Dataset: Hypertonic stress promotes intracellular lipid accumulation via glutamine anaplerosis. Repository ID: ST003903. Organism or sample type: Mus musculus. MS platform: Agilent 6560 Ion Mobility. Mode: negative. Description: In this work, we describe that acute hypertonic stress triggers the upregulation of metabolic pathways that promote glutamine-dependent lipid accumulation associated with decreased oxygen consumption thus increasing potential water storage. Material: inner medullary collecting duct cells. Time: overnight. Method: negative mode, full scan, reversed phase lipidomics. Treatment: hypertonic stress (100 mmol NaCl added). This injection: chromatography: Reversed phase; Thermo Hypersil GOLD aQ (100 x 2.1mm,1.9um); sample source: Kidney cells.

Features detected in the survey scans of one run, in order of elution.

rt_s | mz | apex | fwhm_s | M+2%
1128 | 389.0096 | 1.7e4 | 441 | -
1128 | 305.0202 | 1.3e4 | 27 | -
1128 | 267.0055 | 1.2e4 | 12 | -
1128 | 1107.0715 | 9.5e3 | 360 | -
1129 | 271.0008 | 1.2e4 | 9 | -
1129 | 925.0582 | 1.2e4 | 450 | -
1129 | 111.0451 | 8.1e3 | 20 | -
1130 | 373.0099 | 2.3e4 | 402 | -
1130 | 835.0507 | 1.4e4 | 449 | -
1130 | 807.0475 | 1.4e4 | 449 | -
1130 | 241.0070 | 1.3e4 | 19 | -
1130 | 266.9881 | 1.1e4 | 12 | -
1130 | 185.0815 | 1.0e4 | 295 | -
1130 | 257.1387 | 8.9e3 | 31 | -
1131 | 671.0373 | 1.5e4 | 340 | -
1131 | 240.9912 | 1.0e4 | 10 | -
1132 | 541.0251 | 1.5e4 | 444 | -
1132 | 855.0514 | 1.2e4 | 446 | -
1132 | 207.0049 | 9.1e3 | 11 | -
1133 | 413.0120 | 1.7e4 | 441 | -
1133 | 449.0159 | 1.6e4 | 447 | -
1133 | 264.9956 | 1.4e4 | 27 | -
1133 | 459.0177 | 1.4e4 | 294 | -
1133 | 867.0534 | 1.3e4 | 446 | -
1133 | 210.9999 | 1.0e4 | 280 | -
1133 | 1459.0475 | 1.0e4 | 15 | -
1133 | 205.0062 | 8.5e3 | 17 | -
1134 | 533.0238 | 1.5e4 | 446 | -
1135 | 269.0007 | 1.9e4 | 445 | -
1135 | 621.0333 | 1.4e4 | 446 | -
1135 | 987.0609 | 1.1e4 | 433 | -
1135 | 902.7209 | 8.0e3 | 26 | -
1136 | 377.0089 | 1.5e4 | 255 | -
1136 | 347.0070 | 1.3e4 | 53 | -
1136 | 1043.0654 | 1.1e4 | 393 | -
1136 | 1451.9922 | 8.9e3 | 12 | -
1136 | 387.2021 | 8.0e3 | 12 | -
1137 | 264.9911 | 1.7e4 | 11 | -
1137 | 265.0093 | 1.1e4 | 11 | -
1138 | 777.0442 | 1.3e4 | 447 | -
1138 | 238.9949 | 8.7e3 | 13 | -
1139 | 579.0280 | 1.8e4 | 445 | -
1139 | 385.0106 | 1.6e4 | 229 | -
1139 | 361.0085 | 1.5e4 | 444 | -
1139 | 891.0549 | 1.2e4 | 443 | -
1140 | 214.9955 | 1.0e4 | 71 | -
1140 | 1433.0345 | 8.1e3 | 17 | -
1141 | 735.0429 | 1.4e4 | 295 | -
1141 | 853.0522 | 1.3e4 | 444 | -
1141 | 1045.0636 | 1.1e4 | 390 | -
1141 | 207.0047 | 7.9e3 | 17 | -
1142 | 697.0387 | 1.4e4 | 449 | -
1142 | 336.9989 | 1.7e4 | 10 | -
1142 | 537.0223 | 1.7e4 | 444 | -
1142 | 637.0331 | 1.4e4 | 444 | -
1142 | 635.0337 | 1.4e4 | 447 | -
1142 | 337.0269 | 1.3e4 | 10 | -
1143 | 841.0499 | 1.3e4 | 450 | -
1143 | 1041.0675 | 1.1e4 | 390 | -
1143 | 202.9951 | 8.2e3 | 22 | -
1144 | 531.0218 | 1.7e4 | 286 | -
1144 | 216.9917 | 1.2e4 | 293 | -
1144 | 1069.0700 | 9.9e3 | 386 | -
1144 | 313.2379 | 9.0e3 | 35 | -
1145 | 242.9879 | 1.6e4 | 12 | -
1145 | 629.0317 | 1.6e4 | 447 | -
1145 | 683.0371 | 1.5e4 | 445 | -
1145 | 201.1129 | 8.5e3 | 12 | -
1145 | 431.2280 | 8.5e3 | 13 | -
1146 | 403.0119 | 1.6e4 | 451 | -
1146 | 241.0088 | 1.3e4 | 6 | -
1146 | 369.0337 | 1.2e4 | 55 | -
1146 | 243.0044 | 1.0e4 | 12 | -
1147 | 369.0064 | 1.9e4 | 16 | -
1147 | 315.0058 | 1.4e4 | 196 | -
1147 | 295.0020 | 1.4e4 | 109 | -
1147 | 232.9852 | 1.0e4 | 45 | -
1147 | 1065.0685 | 1.0e4 | 387 | -
1147 | 170.9875 | 9.1e3 | 46 | -
1147 | 1407.0172 | 8.3e3 | 17 | -
1148 | 317.1599 | 9.1e3 | 42 | -
1149 | 419.0141 | 1.5e4 | 326 | -
1149 | 625.0328 | 1.5e4 | 448 | -
1150 | 286.9988 | 2.0e4 | 143 | -
1150 | 305.0056 | 1.7e4 | 27 | -
1150 | 435.0135 | 1.6e4 | 443 | -
1150 | 273.0147 | 1.4e4 | 14 | -
1150 | 271.0045 | 1.1e4 | 14 | -
1151 | 333.0085 | 1.6e4 | 453 | -
1151 | 669.0354 | 1.4e4 | 448 | -
1151 | 234.9996 | 1.1e4 | 251 | -
1152 | 483.0178 | 1.7e4 | 84 | -
1152 | 773.0444 | 1.5e4 | 447 | -
1152 | 425.0128 | 1.4e4 | 436 | -
1152 | 230.9970 | 1.4e4 | 8 | -
1152 | 1174.0482 | 9.8e3 | 6 | -
1153 | 283.0029 | 1.7e4 | 64 | -
1153 | 591.0298 | 1.5e4 | 447 | -
1153 | 263.0025 | 1.3e4 | 93 | -
1153 | 1175.0700 | 1.1e4 | 29 | -
